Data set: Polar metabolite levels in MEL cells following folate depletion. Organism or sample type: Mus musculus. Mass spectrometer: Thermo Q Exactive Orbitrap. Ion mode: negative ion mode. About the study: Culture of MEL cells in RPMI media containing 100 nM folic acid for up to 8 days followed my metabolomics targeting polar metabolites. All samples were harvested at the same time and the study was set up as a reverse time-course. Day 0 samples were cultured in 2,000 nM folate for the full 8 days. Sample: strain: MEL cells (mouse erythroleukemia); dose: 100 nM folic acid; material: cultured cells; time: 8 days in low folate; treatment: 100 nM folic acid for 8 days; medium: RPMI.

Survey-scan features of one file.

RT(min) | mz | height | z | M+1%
12.53 | 277.145 | 2.7e4 | - | -
12.53 | 108.046 | 2.6e4 | - | -
12.57 | 125.900 | 1.1e5 | - | -
12.57 | 319.032 | 8.6e4 | - | -
12.57 | 322.046 | 8.1e4 | - | -
12.57 | 118.952 | 3.8e4 | - | -
12.57 | 175.033 | 3.5e4 | - | -
12.57 | 205.036 | 3.5e4 | - | -
12.57 | 526.929 | 3.3e4 | - | -
12.57 | 207.015 | 3.0e4 | - | -
12.57 | 233.155 | 2.8e4 | - | -
12.61 | 500.973 | 1.2e5 | 1 | 18
12.61 | 402.274 | 3.7e4 | - | -
12.61 | 164.984 | 3.1e4 | - | -
12.61 | 155.072 | 2.6e4 | - | -
12.65 | 191.107 | 8.5e4 | - | -
12.65 | 190.950 | 8.2e4 | - | -
12.65 | 131.083 | 6.9e4 | - | -
12.65 | 265.021 | 4.3e4 | - | -
12.65 | 173.046 | 3.3e4 | - | -
12.65 | 191.041 | 2.9e4 | - | -
12.65 | 235.171 | 2.7e4 | - | -
12.68 | 113.025 | 7.4e4 | - | -
12.68 | 288.951 | 4.1e4 | - | -
12.68 | 220.179 | 3.2e4 | - | -
12.68 | 250.987 | 3.2e4 | - | -
12.68 | 82.030 | 3.0e4 | - | -
12.68 | 328.060 | 2.9e4 | - | -
12.68 | 72.993 | 2.8e4 | - | -
12.68 | 147.067 | 2.5e4 | - | -
12.72 | 117.020 | 4.6e5 | - | -
12.72 | 247.010 | 3.2e5 | 1 | 11
12.72 | 191.031 | 2.2e5 | - | -
12.72 | 189.005 | 2.0e5 | - | -
12.72 | 198.955 | 1.5e5 | - | -
12.72 | 410.916 | 1.1e5 | - | -
12.72 | 308.979 | 9.2e4 | - | -
12.72 | 278.999 | 8.8e4 | - | -
12.72 | 422.089 | 7.6e4 | - | -
12.72 | 132.868 | 5.3e4 | - | -
12.72 | 187.098 | 4.2e4 | - | -
12.72 | 94.978 | 3.7e4 | - | -
12.72 | 134.865 | 3.5e4 | - | -
12.72 | 309.173 | 3.3e4 | - | -
12.76 | 127.999 | 3.3e4 | - | -
12.76 | 312.173 | 3.0e4 | - | -
12.76 | 141.020 | 2.6e4 | - | -
12.76 | 213.187 | 2.6e4 | - | -
12.80 | 410.928 | 7.7e4 | - | -
12.80 | 211.002 | 7.1e4 | - | -
12.80 | 242.962 | 3.6e4 | - | -
12.80 | 173.002 | 3.0e4 | - | -
12.80 | 252.054 | 2.8e4 | - | -
12.84 | 349.043 | 4.5e5 | 1 | 13
12.84 | 276.984 | 1.2e5 | - | -
12.84 | 354.962 | 7.9e4 | - | -
12.84 | 154.015 | 4.0e4 | - | -
12.84 | 432.911 | 3.1e4 | - | -
12.84 | 194.992 | 3.1e4 | - | -
12.84 | 179.057 | 3.1e4 | - | -
12.84 | 275.987 | 2.8e4 | - | -
12.88 | 85.030 | 3.8e5 | - | -
12.88 | 154.966 | 1.2e5 | - | -
12.88 | 125.900 | 8.9e4 | - | -
12.88 | 73.030 | 5.8e4 | - | -
12.88 | 94.984 | 3.4e4 | - | -
12.88 | 191.091 | 3.0e4 | - | -
12.92 | 90.972 | 4.4e5 | - | -
12.92 | 338.050 | 2.3e5 | - | -
12.92 | 94.993 | 2.1e5 | - | -
12.92 | 219.052 | 6.1e4 | - | -
12.92 | 229.012 | 5.9e4 | - | -
12.92 | 153.997 | 4.3e4 | - | -
12.92 | 191.108 | 3.9e4 | - | -
12.92 | 159.114 | 3.8e4 | - | -
12.92 | 131.024 | 3.8e4 | - | -
12.92 | 326.189 | 3.7e4 | - | -
12.92 | 158.945 | 3.0e4 | - | -
12.92 | 233.155 | 2.8e4 | - | -
12.92 | 337.042 | 2.6e4 | - | -
12.96 | 197.987 | 4.0e5 | 1 | 7
12.96 | 367.053 | 2.5e5 | 1 | 13
12.96 | 351.058 | 7.9e4 | - | -
12.96 | 326.044 | 5.3e4 | - | -
12.96 | 267.015 | 3.7e4 | - | -
12.96 | 307.066 | 3.7e4 | - | -
12.96 | 175.017 | 3.3e4 | - | -
12.96 | 263.041 | 2.9e4 | - | -
13.00 | 78.959 | 1.5e5 | - | -
13.00 | 385.064 | 4.9e4 | - | -
13.00 | 253.003 | 4.5e4 | - | -
13.00 | 130.999 | 4.5e4 | - | -
13.04 | 524.984 | 3.6e5 | 1 | 12
13.04 | 546.953 | 1.0e5 | 1 | 28
13.04 | 390.983 | 1.0e5 | - | -
13.04 | 356.977 | 8.3e4 | - | -
13.04 | 272.973 | 4.8e4 | - | -
13.06 | 191.012 | 9.3e4 | - | -
13.06 | 370.022 | 6.9e4 | - | -
13.06 | 191.032 | 5.1e4 | - | -
13.06 | 261.988 | 4.4e4 | - | -
13.06 | 212.003 | 2.9e4 | - | -
13.06 | 573.929 | 2.9e4 | - | -
13.06 | 501.218 | 2.7e4 | - | -
13.09 | 289.011 | 7.1e4 | - | -
13.09 | 295.996 | 3.4e4 | - | -
13.09 | 164.984 | 3.2e4 | - | -
13.09 | 445.018 | 2.8e4 | - | -
13.11 | 565.937 | 6.5e4 | 1 | 46
13.11 | 540.958 | 4.2e4 | - | -
13.11 | 389.987 | 2.7e4 | - | -
13.11 | 261.026 | 2.6e4 | - | -
13.14 | 135.030 | 2.6e5 | - | -
13.14 | 559.933 | 2.6e5 | 1 | 15
13.14 | 78.959 | 2.3e5 | - | -
13.14 | 362.052 | 2.1e5 | 1 | 14
13.14 | 96.978 | 1.8e5 | - | -
13.14 | 116.072 | 1.1e5 | - | -
13.14 | 136.965 | 4.7e4 | - | -
13.14 | 601.012 | 4.0e4 | - | -
13.14 | 260.489 | 3.6e4 | - | -
13.14 | 169.088 | 3.1e4 | - | -
13.14 | 158.926 | 3.0e4 | - | -
13.14 | 533.470 | 2.9e4 | 2 | 94
13.14 | 581.953 | 2.6e4 | - | -
13.16 | 174.017 | 3.4e5 | - | -
13.16 | 115.004 | 3.1e5 | 1 | 6
13.16 | 532.969 | 1.2e5 | 1 | 23
13.16 | 272.472 | 1.1e5 | - | -
13.16 | 581.915 | 9.4e4 | 1 | 19
13.16 | 158.994 | 7.0e4 | - | -
13.16 | 565.952 | 5.7e4 | - | -
13.16 | 244.047 | 5.0e4 | - | -
13.16 | 551.946 | 4.6e4 | - | -
13.16 | 383.048 | 4.4e4 | - | -
13.16 | 207.015 | 4.2e4 | - | -
13.16 | 562.935 | 3.5e4 | - | -
13.16 | 603.897 | 3.3e4 | - | -
13.16 | 191.034 | 3.0e4 | - | -
13.16 | 487.202 | 2.8e4 | - | -
13.19 | 220.505 | 1.4e5 | - | -
13.19 | 279.462 | 4.4e4 | - | -
13.19 | 563.955 | 2.6e4 | - | -
13.21 | 126.020 | 2.9e4 | - | -
13.24 | 386.931 | 6.7e4 | - | -
13.24 | 170.997 | 5.5e4 | - | -
13.24 | 323.063 | 3.3e4 | - | -
13.24 | 159.067 | 3.2e4 | - | -
13.24 | 257.968 | 2.9e4 | - | -
13.24 | 117.987 | 2.6e4 | - | -
13.26 | 117.020 | 3.2e5 | - | -
13.26 | 475.050 | 8.1e4 | 1 | 19
13.26 | 312.009 | 7.7e4 | - | -
13.26 | 361.043 | 6.8e4 | - | -
13.26 | 240.055 | 3.3e4 | - | -
13.26 | 177.041 | 2.8e4 | - | -
13.26 | 137.941 | 2.8e4 | - | -
13.26 | 220.179 | 2.7e4 | - | -
13.29 | 176.936 | 5.2e4 | - | -
13.29 | 496.989 | 3.2e4 | - | -
13.36 | 497.974 | 7.1e4 | - | -
13.36 | 238.871 | 3.1e4 | - | -
13.38 | 312.997 | 7.3e4 | - | -
13.38 | 314.909 | 4.6e4 | - | -
13.38 | 240.872 | 4.1e4 | - | -
13.38 | 226.182 | 2.8e4 | - | -
13.38 | 259.468 | 2.6e4 | - | -
13.41 | 101.025 | 3.8e5 | - | -
13.41 | 136.965 | 3.4e5 | - | -
13.41 | 125.900 | 8.3e4 | - | -
13.41 | 231.015 | 3.8e4 | - | -
13.41 | 173.083 | 2.7e4 | - | -
13.43 | 142.999 | 1.0e5 | - | -
13.46 | 336.900 | 4.8e4 | - | -
13.46 | 366.516 | 2.9e4 | - | -
13.46 | 187.997 | 2.9e4 | - | -
13.46 | 207.013 | 2.7e4 | - | -
13.46 | 294.905 | 2.6e4 | - | -
13.58 | 347.027 | 1.2e5 | 1 | 15
13.58 | 210.973 | 4.4e4 | - | -
13.61 | 122.968 | 1.4e5 | - | -
13.61 | 238.021 | 6.5e4 | - | -
13.61 | 228.994 | 4.8e4 | - | -
13.61 | 136.864 | 4.6e4 | - | -
13.61 | 175.017 | 3.9e4 | - | -
13.61 | 210.932 | 3.8e4 | - | -
13.61 | 175.019 | 3.2e4 | - | -
13.63 | 132.868 | 1.4e5 | - | -
13.63 | 351.058 | 7.4e4 | - | -
13.63 | 175.032 | 3.1e4 | - | -
13.66 | 134.865 | 9.6e4 | - | -
13.66 | 177.029 | 7.4e4 | - | -
13.66 | 306.168 | 4.5e4 | - | -
13.66 | 233.031 | 3.1e4 | - | -
13.66 | 223.799 | 3.1e4 | - | -
13.68 | 96.978 | 1.7e5 | - | -
13.68 | 537.980 | 8.7e4 | 1 | 17
13.71 | 279.471 | 5.6e4 | - | -
13.71 | 162.961 | 3.0e4 | - | -
13.73 | 254.016 | 4.5e5 | 1 | 8
13.73 | 123.902 | 2.6e5 | - | -
13.73 | 226.997 | 1.4e5 | 1 | 9
13.73 | 125.901 | 1.0e5 | - | -
13.73 | 208.935 | 7.5e4 | - | -
13.73 | 205.833 | 2.9e4 | - | -
13.73 | 244.167 | 2.9e4 | - | -
13.73 | 140.011 | 2.8e4 | - | -
13.76 | 145.099 | 3.9e5 | 1 | 7
13.76 | 153.113 | 2.1e5 | - | -
13.76 | 220.937 | 3.9e4 | - | -
13.76 | 94.984 | 3.2e4 | - | -
13.78 | 258.922 | 9.9e4 | - | -
13.78 | 140.979 | 5.6e4 | - | -
13.78 | 185.091 | 2.8e4 | - | -
13.81 | 101.025 | 3.3e5 | - | -
13.81 | 298.915 | 7.0e4 | - | -
13.81 | 320.897 | 4.5e4 | - | -
13.81 | 114.937 | 4.4e4 | - | -
13.81 | 147.067 | 2.8e4 | - | -
13.86 | 188.940 | 1.3e5 | - | -
13.88 | 276.933 | 5.2e4 | - | -
13.88 | 301.032 | 3.1e4 | - | -
13.91 | 206.951 | 3.1e4 | - | -
13.93 | 123.902 | 2.3e5 | - | -
13.93 | 228.933 | 7.9e4 | - | -
13.96 | 516.968 | 8.9e4 | - | -
13.96 | 244.907 | 3.8e4 | - | -
13.96 | 136.965 | 3.5e4 | - | -
13.98 | 204.914 | 5.9e4 | - | -
14.01 | 222.916 | 7.1e4 | - | -
14.01 | 314.887 | 3.7e4 | - | -
14.01 | 262.908 | 3.4e4 | - | -
14.01 | 555.992 | 3.3e4 | - | -
14.06 | 139.027 | 3.0e4 | - | -
14.16 | 310.903 | 3.2e4 | - | -
14.18 | 301.052 | 7.9e4 | - | -
14.18 | 293.064 | 3.9e4 | - | -
14.18 | 341.045 | 2.6e4 | - | -
14.23 | 125.901 | 7.5e4 | - | -
14.25 | 135.030 | 2.4e5 | - | -
14.25 | 154.948 | 2.1e5 | - | -
14.25 | 173.958 | 1.6e5 | 1 | 20
14.25 | 271.082 | 5.2e4 | - | -
14.25 | 407.145 | 3.0e4 | - | -
14.25 | 185.112 | 2.6e4 | - | -
14.28 | 96.978 | 1.6e5 | - | -
14.28 | 391.181 | 1.2e5 | - | -
14.28 | 236.006 | 1.2e5 | - | -
14.28 | 174.955 | 9.9e4 | - | -
14.28 | 87.045 | 3.8e4 | - | -
14.28 | 175.017 | 3.7e4 | - | -
14.28 | 154.063 | 3.0e4 | - | -
14.28 | 475.164 | 2.9e4 | - | -
14.30 | 237.125 | 1.6e5 | - | -
14.30 | 173.113 | 1.3e5 | - | -
14.30 | 211.061 | 8.9e4 | - | -
14.30 | 173.111 | 8.3e4 | - | -
14.30 | 190.036 | 5.1e4 | - | -
14.30 | 279.070 | 5.0e4 | - | -
14.30 | 127.999 | 4.7e4 | - | -
14.30 | 213.085 | 4.4e4 | - | -
14.30 | 94.984 | 3.6e4 | - | -
14.30 | 173.180 | 3.1e4 | - | -
14.30 | 237.078 | 2.7e4 | - | -
14.30 | 173.168 | 2.6e4 | - | -
14.33 | 178.060 | 1.1e5 | - | -
14.33 | 138.094 | 8.6e4 | - | -
14.33 | 531.338 | 4.8e4 | - | -
14.33 | 197.959 | 4.1e4 | - | -
14.33 | 385.175 | 3.7e4 | - | -
14.33 | 578.945 | 3.1e4 | - | -
14.33 | 485.028 | 3.0e4 | - | -
14.35 | 347.217 | 4.3e5 | 1 | 12
14.35 | 117.020 | 3.0e5 | - | -
14.35 | 521.329 | 2.2e5 | 1 | 23
14.35 | 556.976 | 1.4e5 | 1 | 15
14.35 | 288.968 | 1.1e5 | 2 | 23
14.35 | 252.486 | 6.2e4 | - | -
14.35 | 357.226 | 6.1e4 | - | -
14.35 | 251.016 | 5.6e4 | - | -
14.35 | 695.446 | 4.4e4 | 1 | 28
14.35 | 277.984 | 4.4e4 | - | -
14.37 | 174.102 | 2.6e5 | 1 | 8
14.37 | 156.078 | 2.1e5 | - | -
14.37 | 229.063 | 1.6e5 | - | -
14.37 | 169.099 | 7.7e4 | - | -
14.37 | 182.110 | 7.3e4 | - | -
14.37 | 251.095 | 7.0e4 | - | -
14.37 | 565.295 | 6.6e4 | - | -
14.37 | 543.312 | 5.4e4 | - | -
14.37 | 373.068 | 4.2e4 | - | -
14.37 | 385.164 | 3.7e4 | - | -
14.37 | 188.021 | 3.5e4 | - | -
14.37 | 329.073 | 2.7e4 | - | -
14.40 | 293.177 | 4.1e5 | 1 | 22
14.40 | 135.030 | 2.5e5 | 1 | 6
14.40 | 105.020 | 2.1e5 | - | -
14.40 | 235.080 | 1.6e5 | - | -
14.40 | 379.208 | 8.6e4 | - | -
14.40 | 258.083 | 8.1e4 | - | -
14.40 | 125.900 | 6.4e4 | - | -
14.40 | 196.090 | 6.3e4 | - | -
14.40 | 295.035 | 4.8e4 | - | -
14.40 | 127.052 | 3.8e4 | - | -
14.40 | 175.018 | 3.6e4 | - | -
14.40 | 173.165 | 3.3e4 | - | -
14.40 | 281.152 | 3.0e4 | - | -
14.40 | 231.064 | 2.7e4 | - | -
14.40 | 206.031 | 2.6e4 | - | -
14.40 | 209.082 | 2.6e4 | - | -
14.40 | 236.101 | 2.5e4 | - | -
14.42 | 232.925 | 1.6e5 | - | -
14.42 | 96.978 | 1.5e5 | - | -
14.42 | 505.979 | 8.3e4 | - | -
14.42 | 257.087 | 5.3e4 | - | -
14.42 | 251.053 | 3.5e4 | - | -
14.42 | 335.027 | 3.3e4 | - | -
14.42 | 170.083 | 3.0e4 | - | -
14.42 | 233.925 | 2.7e4 | - | -
14.45 | 89.025 | 5.4e5 | - | -
14.45 | 101.025 | 3.7e5 | - | -
14.45 | 205.095 | 6.6e4 | - | -
14.45 | 173.183 | 2.8e4 | - | -
14.47 | 239.141 | 4.3e4 | - | -
14.47 | 221.155 | 2.6e4 | - | -
14.50 | 537.980 | 6.5e4 | - | -
14.50 | 208.986 | 2.7e4 | - | -
14.52 | 163.062 | 3.6e4 | - | -
14.55 | 116.929 | 1.6e5 | - | -
14.55 | 125.900 | 5.8e4 | - | -
14.57 | 76.970 | 2.2e5 | - | -
14.62 | 347.027 | 6.0e4 | - | -
14.64 | 313.932 | 1.2e5 | - | -
14.64 | 236.954 | 3.5e4 | - | -
14.67 | 314.932 | 2.7e4 | - | -
14.69 | 196.977 | 6.2e4 | - | -
14.72 | 235.954 | 3.2e5 | - | -
14.77 | 117.020 | 2.8e5 | - | -
14.77 | 172.918 | 2.6e4 | - | -
14.79 | 99.009 | 2.2e5 | - | -
14.84 | 116.929 | 3.8e5 | - | -
14.84 | 505.990 | 3.5e4 | - | -
14.89 | 101.025 | 3.6e5 | - | -
14.89 | 105.020 | 2.0e5 | - | -
14.89 | 195.906 | 1.2e5 | - | -
14.89 | 117.929 | 5.1e4 | - | -
14.92 | 135.030 | 2.0e5 | - | -
14.94 | 273.884 | 4.1e4 | - | -
14.97 | 116.929 | 4.3e5 | - | -
14.97 | 320.897 | 5.0e4 | - | -
14.97 | 125.900 | 4.4e4 | - | -
14.97 | 350.862 | 3.7e4 | - | -
14.99 | 272.884 | 1.9e5 | - | -
14.99 | 192.912 | 3.8e4 | - | -
15.07 | 94.993 | 3.2e5 | - | -
15.12 | 112.938 | 6.7e4 | - | -
15.12 | 196.904 | 3.0e4 | - | -
15.14 | 101.025 | 3.0e5 | - | -
15.14 | 225.005 | 1.3e5 | 1 | 10
15.14 | 194.941 | 3.4e4 | - | -
15.17 | 257.925 | 2.9e4 | - | -
15.22 | 298.915 | 6.5e4 | - | -
15.24 | 101.025 | 3.2e5 | - | -
15.29 | 125.901 | 4.0e4 | - | -
15.37 | 94.993 | 3.5e5 | - | -
15.39 | 111.009 | 3.1e5 | - | -
15.45 | 89.025 | 5.2e5 | - | -
15.45 | 84.009 | 5.0e5 | - | -
15.45 | 121.030 | 1.5e5 | - | -
15.45 | 238.893 | 7.3e4 | - | -
15.45 | 125.900 | 4.4e4 | - | -
15.47 | 96.978 | 1.4e5 | - | -
15.52 | 101.025 | 3.1e5 | - | -
15.52 | 98.967 | 1.0e5 | - | -
15.55 | 116.929 | 2.8e5 | - | -
15.60 | 318.859 | 4.5e4 | - | -
15.62 | 125.900 | 3.6e4 | - | -
15.65 | 134.048 | 6.0e4 | - | -
15.67 | 128.036 | 5.3e5 | - | -
15.70 | 220.937 | 4.2e4 | - | -
15.75 | 116.929 | 3.2e5 | - | -
15.77 | 76.970 | 1.8e5 | - | -
15.77 | 96.978 | 1.3e5 | - | -
15.80 | 101.025 | 2.9e5 | - | -
15.80 | 125.901 | 4.1e4 | - | -
15.82 | 128.036 | 5.0e5 | - | -
15.82 | 90.972 | 3.9e5 | - | -
15.82 | 351.058 | 9.2e4 | - | -
15.82 | 145.062 | 3.1e4 | - | -
15.92 | 96.970 | 3.5e5 | - | -
15.92 | 111.009 | 2.7e5 | - | -
15.95 | 96.978 | 1.2e5 | - | -
16.00 | 134.048 | 6.5e4 | - | -
16.05 | 101.025 | 2.8e5 | - | -
16.15 | 117.020 | 2.3e5 | - | -
16.17 | 128.036 | 5.3e5 | - | -
16.25 | 96.978 | 1.3e5 | - | -
16.25 | 360.890 | 2.7e4 | - | -
16.28 | 116.929 | 3.1e5 | - | -
16.30 | 94.993 | 4.9e5 | - | -
